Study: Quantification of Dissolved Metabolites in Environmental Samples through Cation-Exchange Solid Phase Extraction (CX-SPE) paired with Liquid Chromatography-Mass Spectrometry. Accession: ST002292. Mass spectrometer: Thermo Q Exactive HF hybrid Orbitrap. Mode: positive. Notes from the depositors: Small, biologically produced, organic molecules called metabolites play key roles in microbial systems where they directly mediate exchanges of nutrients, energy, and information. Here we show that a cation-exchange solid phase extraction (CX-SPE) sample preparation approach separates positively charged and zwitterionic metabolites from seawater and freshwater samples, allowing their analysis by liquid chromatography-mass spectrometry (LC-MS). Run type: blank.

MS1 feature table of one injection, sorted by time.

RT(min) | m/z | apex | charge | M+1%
8.41 | 235.108 | 1.7e4 | - | -
8.41 | 285.182 | 1.6e4 | - | -
8.43 | 497.119 | 6.1e4 | - | -
8.43 | 524.216 | 4.7e4 | - | -
8.43 | 132.066 | 3.1e4 | - | -
8.43 | 302.306 | 2.2e4 | - | -
8.43 | 188.129 | 2.1e4 | - | -
8.43 | 108.081 | 2.0e4 | - | -
8.43 | 227.175 | 1.7e4 | - | -
8.43 | 198.112 | 1.6e4 | - | -
8.45 | 250.942 | 1.9e4 | - | -
8.45 | 158.097 | 1.7e4 | - | -
8.46 | 526.098 | 2.6e4 | - | -
8.48 | 98.097 | 1.9e4 | - | -
8.49 | 148.097 | 9.1e4 | - | -
8.49 | 136.971 | 2.6e4 | - | -
8.49 | 227.226 | 2.5e4 | - | -
8.49 | 452.322 | 2.2e4 | - | -
8.49 | 272.152 | 2.1e4 | - | -
8.49 | 298.176 | 2.0e4 | - | -
8.49 | 140.107 | 1.9e4 | - | -
8.49 | 140.057 | 1.9e4 | - | -
8.49 | 115.095 | 1.6e4 | - | -
8.49 | 185.129 | 1.6e4 | - | -
8.52 | 212.165 | 1.8e4 | - | -
8.52 | 245.096 | 1.6e4 | - | -
8.54 | 218.936 | 2.0e4 | - | -
8.54 | 189.074 | 1.7e4 | - | -
8.55 | 141.102 | 1.4e5 | - | -
8.55 | 143.118 | 1.3e5 | - | -
8.55 | 138.066 | 1.3e5 | - | -
8.55 | 148.087 | 1.3e5 | - | -
8.55 | 157.097 | 1.2e5 | - | -
8.55 | 184.108 | 1.2e5 | - | -
8.55 | 144.077 | 1.2e5 | - | -
8.55 | 175.098 | 1.1e5 | - | -
8.55 | 143.082 | 1.1e5 | - | -
8.55 | 207.124 | 1.1e5 | - | -
8.55 | 232.120 | 1.1e5 | - | -
8.55 | 112.051 | 1.1e5 | - | -
8.55 | 153.077 | 1.0e5 | - | -
8.55 | 141.066 | 9.0e4 | - | -
8.55 | 141.114 | 8.7e4 | - | -
8.55 | 176.093 | 8.5e4 | - | -
8.55 | 139.123 | 8.5e4 | - | -
8.55 | 226.123 | 8.0e4 | - | -
8.55 | 153.102 | 7.2e4 | - | -
8.55 | 195.088 | 7.1e4 | - | -
8.55 | 189.114 | 6.9e4 | - | -
8.55 | 123.056 | 6.5e4 | - | -
8.55 | 169.097 | 6.1e4 | - | -
8.55 | 162.103 | 5.8e4 | - | -
8.55 | 243.135 | 5.5e4 | - | -
8.55 | 137.108 | 5.4e4 | - | -
8.55 | 200.103 | 5.4e4 | - | -
8.55 | 245.114 | 4.8e4 | - | -
8.55 | 244.119 | 4.7e4 | - | -
8.55 | 299.161 | 4.4e4 | - | -
8.55 | 76.076 | 4.4e4 | - | -
8.55 | 100.040 | 4.2e4 | - | -
8.55 | 217.108 | 4.1e4 | - | -
8.55 | 121.076 | 4.1e4 | - | -
8.55 | 245.150 | 3.9e4 | - | -
8.55 | 84.045 | 3.3e4 | - | -
8.55 | 216.067 | 3.3e4 | - | -
8.55 | 104.107 | 3.1e4 | - | -
8.57 | 448.165 | 3.3e4 | - | -
8.57 | 138.969 | 2.6e4 | - | -
8.57 | 351.991 | 1.7e4 | - | -
8.57 | 536.165 | 1.6e4 | - | -
8.58 | 379.172 | 3.3e4 | - | -
8.58 | 178.058 | 3.1e4 | - | -
8.58 | 561.083 | 2.4e4 | - | -
8.60 | 222.113 | 4.7e4 | - | -
8.60 | 475.143 | 4.0e4 | - | -
8.60 | 369.102 | 2.3e4 | - | -
8.60 | 179.118 | 2.0e4 | - | -
8.60 | 421.173 | 1.8e4 | - | -
8.62 | 461.139 | 1.4e5 | 1 | 20
8.62 | 251.055 | 7.4e4 | - | -
8.62 | 299.197 | 3.6e4 | - | -
8.62 | 456.156 | 2.6e4 | - | -
8.62 | 349.995 | 2.0e4 | - | -
8.62 | 289.176 | 1.9e4 | - | -
8.62 | 185.129 | 1.7e4 | - | -
8.62 | 219.047 | 1.6e4 | - | -
8.63 | 106.053 | 4.6e4 | - | -
8.63 | 658.251 | 2.0e4 | - | -
8.65 | 236.082 | 6.7e4 | - | -
8.65 | 340.620 | 3.5e4 | - | -
8.65 | 88.022 | 2.1e4 | - | -
8.65 | 350.612 | 2.0e4 | - | -
8.65 | 523.232 | 2.0e4 | - | -
8.65 | 198.186 | 1.7e4 | - | -
8.65 | 98.097 | 1.7e4 | - | -
8.65 | 226.211 | 1.7e4 | - | -
8.66 | 368.601 | 3.6e4 | - | -
8.66 | 352.047 | 2.9e4 | - | -
8.66 | 233.915 | 2.8e4 | - | -
8.66 | 551.211 | 2.7e4 | - | -
8.66 | 475.645 | 2.0e4 | - | -
8.68 | 580.688 | 3.4e4 | - | -
8.68 | 580.191 | 2.3e4 | - | -
8.68 | 452.322 | 2.2e4 | - | -
8.68 | 137.107 | 2.2e4 | - | -
8.68 | 120.056 | 1.9e4 | - | -
8.68 | 315.301 | 1.8e4 | - | -
8.68 | 212.323 | 1.6e4 | - | -
8.68 | 163.087 | 1.6e4 | - | -
8.68 | 188.129 | 1.6e4 | - | -
8.69 | 105.045 | 9.2e4 | - | -
8.69 | 467.147 | 6.6e4 | - | -
8.69 | 313.144 | 2.8e4 | - | -
8.69 | 76.076 | 2.3e4 | - | -
8.69 | 176.140 | 1.9e4 | - | -
8.69 | 121.076 | 1.9e4 | - | -
8.69 | 297.160 | 1.6e4 | - | -
8.69 | 156.991 | 1.6e4 | - | -
8.69 | 211.868 | 1.6e4 | - | -
8.71 | 474.646 | 2.8e4 | - | -
8.71 | 123.081 | 2.7e4 | - | -
8.71 | 448.194 | 2.4e4 | - | -
8.71 | 122.060 | 1.9e4 | - | -
8.73 | 412.390 | 8.3e4 | - | -
8.73 | 236.149 | 4.8e4 | - | -
8.73 | 354.337 | 2.9e4 | - | -
8.73 | 120.081 | 2.2e4 | - | -
8.73 | 189.074 | 1.8e4 | - | -
8.73 | 77.039 | 1.6e4 | - | -
8.74 | 177.036 | 4.9e4 | - | -
8.74 | 126.078 | 3.3e4 | - | -
8.74 | 133.064 | 3.0e4 | - | -
8.74 | 157.134 | 2.6e4 | - | -
8.74 | 174.039 | 2.4e4 | - | -
8.74 | 151.033 | 2.0e4 | - | -
8.74 | 139.073 | 2.0e4 | - | -
8.74 | 551.709 | 2.0e4 | - | -
8.74 | 430.022 | 1.9e4 | - | -
8.74 | 101.108 | 1.9e4 | - | -
8.74 | 182.081 | 1.8e4 | - | -
8.76 | 155.054 | 1.1e5 | - | -
8.76 | 250.941 | 1.8e4 | - | -
8.76 | 180.109 | 1.8e4 | - | -
8.76 | 244.134 | 1.7e4 | - | -
8.77 | 82.946 | 2.3e4 | - | -
8.77 | 463.136 | 2.0e4 | - | -
8.77 | 266.173 | 1.9e4 | - | -
8.79 | 152.057 | 4.5e4 | - | -
8.79 | 318.301 | 2.9e4 | - | -
8.79 | 265.139 | 2.7e4 | - | -
8.79 | 429.198 | 2.6e4 | - | -
8.79 | 427.155 | 2.6e4 | - | -
8.79 | 252.025 | 2.2e4 | - | -
8.79 | 372.962 | 1.9e4 | - | -
8.79 | 202.180 | 1.8e4 | - | -
8.80 | 340.123 | 5.8e4 | - | -
8.80 | 464.993 | 3.1e4 | - | -
8.80 | 397.398 | 2.0e4 | - | -
8.80 | 232.137 | 1.8e4 | - | -
8.82 | 87.092 | 8.4e4 | - | -
8.82 | 179.065 | 2.5e4 | - | -
8.82 | 316.189 | 2.4e4 | - | -
8.82 | 103.956 | 2.2e4 | - | -
8.82 | 108.056 | 2.0e4 | - | -
8.82 | 185.165 | 2.0e4 | - | -
8.82 | 167.093 | 2.0e4 | - | -
8.82 | 403.234 | 1.8e4 | - | -
8.82 | 512.503 | 1.6e4 | - | -
8.83 | 92.071 | 2.4e4 | - | -
8.83 | 492.238 | 2.2e4 | - | -
8.83 | 536.165 | 2.1e4 | - | -
8.83 | 91.042 | 2.1e4 | - | -
8.83 | 154.087 | 1.9e4 | - | -
8.83 | 252.940 | 1.6e4 | - | -
8.85 | 105.074 | 5.9e4 | - | -
8.85 | 233.112 | 2.2e4 | - | -
8.85 | 98.097 | 1.7e4 | - | -
8.87 | 113.035 | 1.3e5 | - | -
8.87 | 272.144 | 1.0e5 | - | -
8.87 | 212.901 | 3.9e4 | - | -
8.87 | 245.113 | 1.9e4 | - | -
8.87 | 135.017 | 1.9e4 | - | -
8.88 | 525.654 | 5.8e4 | - | -
8.88 | 336.148 | 2.3e4 | - | -
8.88 | 290.073 | 2.1e4 | - | -
8.88 | 453.012 | 2.1e4 | - | -
8.88 | 130.106 | 1.8e4 | - | -
8.88 | 170.097 | 1.6e4 | - | -
8.88 | 76.076 | 1.6e4 | - | -
8.90 | 606.141 | 1.2e5 | 1 | 27
8.90 | 556.029 | 3.0e4 | - | -
8.90 | 205.947 | 2.1e4 | - | -
8.91 | 86.061 | 1.4e5 | - | -
8.91 | 136.022 | 5.7e4 | - | -
8.91 | 500.597 | 2.6e4 | - | -
8.91 | 78.956 | 2.4e4 | - | -
8.91 | 631.197 | 2.3e4 | - | -
8.91 | 243.134 | 1.9e4 | - | -
8.91 | 103.956 | 1.9e4 | - | -
8.93 | 256.107 | 1.0e5 | - | -
8.93 | 257.165 | 2.2e4 | - | -
8.93 | 84.081 | 2.1e4 | - | -
8.93 | 104.107 | 2.0e4 | - | -
8.94 | 245.096 | 2.0e4 | - | -
8.94 | 217.089 | 2.0e4 | - | -
8.96 | 420.108 | 7.3e4 | 2 | 28
8.96 | 130.086 | 6.5e4 | - | -
8.96 | 106.053 | 5.2e4 | - | -
8.96 | 373.071 | 2.8e4 | - | -
8.96 | 584.159 | 2.7e4 | - | -
8.96 | 107.071 | 2.6e4 | - | -
8.96 | 449.089 | 2.4e4 | - | -
8.96 | 664.099 | 2.1e4 | - | -
8.96 | 245.113 | 1.8e4 | - | -
8.96 | 170.100 | 1.5e4 | - | -
8.97 | 105.045 | 8.9e4 | - | -
8.97 | 252.049 | 7.6e4 | - | -
8.97 | 140.034 | 4.8e4 | - | -
8.97 | 439.211 | 4.3e4 | - | -
8.97 | 146.081 | 2.6e4 | - | -
8.97 | 126.078 | 2.5e4 | - | -
8.97 | 137.107 | 2.3e4 | - | -
8.97 | 113.046 | 2.0e4 | - | -
8.97 | 411.261 | 1.9e4 | - | -
8.97 | 205.105 | 1.9e4 | - | -
8.97 | 371.229 | 1.8e4 | - | -
8.97 | 148.112 | 1.6e4 | - | -
8.97 | 403.234 | 1.6e4 | - | -
8.99 | 397.398 | 2.7e4 | - | -
8.99 | 554.633 | 2.3e4 | - | -
9.01 | 182.081 | 4.4e4 | - | -
9.01 | 178.987 | 1.9e4 | - | -
9.02 | 181.033 | 5.5e4 | - | -
9.02 | 131.163 | 2.5e4 | - | -
9.02 | 220.133 | 2.5e4 | - | -
9.02 | 97.065 | 2.1e4 | - | -
9.02 | 168.066 | 2.1e4 | - | -
9.02 | 315.301 | 2.0e4 | - | -
9.02 | 416.374 | 1.9e4 | - | -
9.02 | 272.152 | 1.8e4 | - | -
9.02 | 176.140 | 1.8e4 | - | -
9.02 | 229.199 | 1.7e4 | - | -
9.02 | 85.040 | 1.5e4 | - | -
9.04 | 179.035 | 9.0e4 | - | -
9.04 | 136.022 | 6.4e4 | - | -
9.04 | 144.928 | 3.0e4 | - | -
9.04 | 532.721 | 2.2e4 | - | -
9.04 | 158.118 | 1.8e4 | - | -
9.05 | 212.033 | 1.3e5 | - | -
9.05 | 136.076 | 2.8e4 | - | -
9.05 | 218.936 | 2.2e4 | - | -
9.05 | 335.159 | 2.2e4 | - | -
9.05 | 189.020 | 1.9e4 | - | -
9.05 | 485.136 | 1.8e4 | - | -
9.07 | 102.055 | 2.2e4 | - | -
9.07 | 278.903 | 2.2e4 | - | -
9.07 | 448.194 | 2.1e4 | - | -
9.07 | 438.178 | 2.1e4 | - | -
9.07 | 169.097 | 1.8e4 | - | -
9.08 | 474.646 | 2.9e4 | - | -
9.08 | 275.104 | 2.4e4 | - | -
9.08 | 164.107 | 1.9e4 | - | -
9.08 | 153.102 | 1.6e4 | - | -
9.12 | 170.093 | 2.6e4 | - | -
9.13 | 474.145 | 7.4e4 | - | -
9.13 | 579.688 | 4.7e4 | 2 | 41
9.13 | 179.012 | 3.6e4 | - | -
9.13 | 314.018 | 2.8e4 | - | -
9.13 | 229.166 | 2.1e4 | - | -
9.13 | 128.071 | 2.0e4 | - | -
9.15 | 475.143 | 4.1e4 | - | -
9.15 | 714.212 | 2.8e4 | - | -
9.15 | 183.040 | 2.8e4 | - | -
9.15 | 227.219 | 2.1e4 | - | -
9.15 | 98.061 | 1.8e4 | - | -
9.15 | 175.098 | 1.7e4 | - | -
9.16 | 105.045 | 7.8e4 | - | -
9.16 | 352.047 | 2.9e4 | - | -
9.16 | 149.060 | 1.7e4 | - | -
9.16 | 503.626 | 1.6e4 | - | -
9.18 | 116.071 | 1.1e5 | - | -
9.18 | 466.991 | 2.8e4 | - | -
9.18 | 226.054 | 1.9e4 | - | -
9.18 | 100.051 | 1.7e4 | - | -
9.19 | 166.050 | 2.0e4 | - | -
9.19 | 166.014 | 2.0e4 | - | -
9.19 | 159.031 | 1.6e4 | - | -
9.21 | 112.040 | 4.0e4 | - | -
9.21 | 198.186 | 1.7e4 | - | -
9.21 | 131.126 | 1.6e4 | - | -
9.22 | 289.176 | 2.4e4 | - | -
9.22 | 155.082 | 2.2e4 | - | -
9.22 | 79.042 | 2.1e4 | - | -
9.22 | 167.093 | 1.8e4 | - | -
9.24 | 563.080 | 7.6e4 | - | -
9.24 | 562.082 | 4.9e4 | - | -
9.24 | 592.060 | 2.2e4 | - | -
9.25 | 561.083 | 8.1e4 | - | -
9.25 | 427.557 | 5.0e4 | - | -
9.25 | 533.102 | 4.7e4 | 1 | 37
9.25 | 166.087 | 2.1e4 | - | -
9.25 | 304.176 | 2.0e4 | - | -
9.25 | 336.148 | 1.8e4 | - | -
9.25 | 86.097 | 1.8e4 | - | -
9.25 | 137.071 | 1.8e4 | - | -
9.25 | 175.108 | 1.7e4 | - | -
9.25 | 217.107 | 1.6e4 | - | -
9.27 | 351.992 | 9.2e4 | - | -
9.27 | 409.950 | 8.0e4 | - | -
9.27 | 397.580 | 7.0e4 | 2 | 27
9.27 | 398.579 | 5.8e4 | - | -
9.27 | 621.038 | 4.7e4 | - | -
9.27 | 619.041 | 3.5e4 | 1 | 60
9.27 | 133.064 | 2.6e4 | - | -
9.27 | 514.496 | 2.5e4 | - | -
9.27 | 448.194 | 2.4e4 | - | -
9.27 | 591.061 | 2.3e4 | - | -
9.27 | 411.261 | 1.8e4 | - | -
9.27 | 298.176 | 1.7e4 | - | -
9.29 | 455.539 | 3.0e4 | - | -
9.29 | 411.947 | 2.9e4 | - | -
9.29 | 96.922 | 2.9e4 | - | -
9.29 | 504.624 | 2.9e4 | - | -
9.29 | 269.035 | 1.9e4 | - | -
9.29 | 169.097 | 1.8e4 | - | -
9.29 | 623.035 | 1.6e4 | - | -
9.30 | 407.953 | 5.7e4 | - | -
9.30 | 429.198 | 3.2e4 | - | -
9.30 | 98.985 | 2.1e4 | - | -
9.32 | 349.995 | 1.3e5 | - | -
9.32 | 82.946 | 1.0e5 | - | -
9.32 | 368.601 | 6.9e4 | 2 | 43
9.32 | 273.148 | 4.3e4 | - | -
9.32 | 426.560 | 4.3e4 | - | -
9.32 | 532.104 | 4.0e4 | - | -
9.32 | 467.909 | 3.9e4 | - | -
9.32 | 456.537 | 3.3e4 | - | -
9.32 | 369.599 | 3.0e4 | - | -
9.32 | 457.536 | 3.0e4 | - | -
9.32 | 485.517 | 2.5e4 | - | -
9.32 | 245.113 | 2.3e4 | - | -
9.32 | 134.081 | 2.2e4 | - | -
9.32 | 138.969 | 1.9e4 | - | -
9.32 | 166.054 | 1.9e4 | - | -
9.32 | 170.027 | 1.8e4 | - | -
9.33 | 118.111 | 2.2e4 | - | -
9.33 | 496.221 | 2.2e4 | - | -
9.33 | 525.868 | 2.2e4 | - | -
9.33 | 161.092 | 2.0e4 | - | -
9.33 | 401.248 | 2.0e4 | - | -
9.33 | 198.863 | 1.8e4 | - | -
9.33 | 365.969 | 1.7e4 | - | -
9.33 | 149.060 | 1.6e4 | - | -
9.35 | 257.152 | 1.0e5 | - | -
9.35 | 315.158 | 3.9e4 | - | -
9.35 | 308.010 | 2.8e4 | - | -
9.35 | 152.071 | 2.7e4 | - | -
9.35 | 244.134 | 2.4e4 | - | -
9.35 | 229.199 | 2.2e4 | - | -
9.35 | 198.149 | 2.1e4 | - | -
9.35 | 484.518 | 1.8e4 | - | -
9.35 | 150.092 | 1.7e4 | - | -
9.35 | 540.231 | 1.6e4 | - | -
9.35 | 73.066 | 1.6e4 | - | -
9.35 | 89.035 | 1.6e4 | - | -
9.35 | 406.057 | 1.6e4 | - | -
9.36 | 195.121 | 1.3e5 | - | -
9.36 | 133.062 | 2.9e4 | - | -
9.36 | 465.912 | 2.6e4 | - | -
9.36 | 154.087 | 2.1e4 | - | -
9.36 | 290.073 | 2.1e4 | - | -
9.38 | 122.060 | 2.6e4 | - | -
9.40 | 140.959 | 3.7e4 | - | -
9.40 | 135.044 | 2.9e4 | - | -
9.40 | 193.002 | 2.5e4 | - | -
9.40 | 397.398 | 1.7e4 | - | -
9.40 | 132.066 | 1.6e4 | - | -
9.40 | 176.140 | 1.6e4 | - | -
9.40 | 429.700 | 1.6e4 | - | -
9.40 | 416.374 | 1.6e4 | - | -
9.41 | 579.130 | 2.3e4 | - | -
9.41 | 131.126 | 1.7e4 | - | -
9.43 | 466.991 | 2.5e4 | - | -
9.43 | 505.221 | 2.3e4 | - | -
9.43 | 251.223 | 2.1e4 | - | -
9.43 | 313.997 | 2.1e4 | - | -
9.43 | 261.122 | 2.0e4 | - | -
9.43 | 215.088 | 1.9e4 | - | -
9.43 | 88.022 | 1.9e4 | - | -
9.43 | 224.092 | 1.8e4 | - | -
9.43 | 368.042 | 1.8e4 | - | -
9.43 | 222.113 | 1.6e4 | - | -
9.44 | 448.165 | 3.3e4 | - | -
9.44 | 399.347 | 2.7e4 | - | -
9.44 | 394.234 | 2.1e4 | - | -
9.44 | 186.222 | 1.7e4 | - | -
9.46 | 245.186 | 8.6e4 | - | -
9.46 | 173.071 | 2.0e4 | - | -
9.47 | 456.156 | 2.2e4 | - | -
9.47 | 170.118 | 2.2e4 | - | -
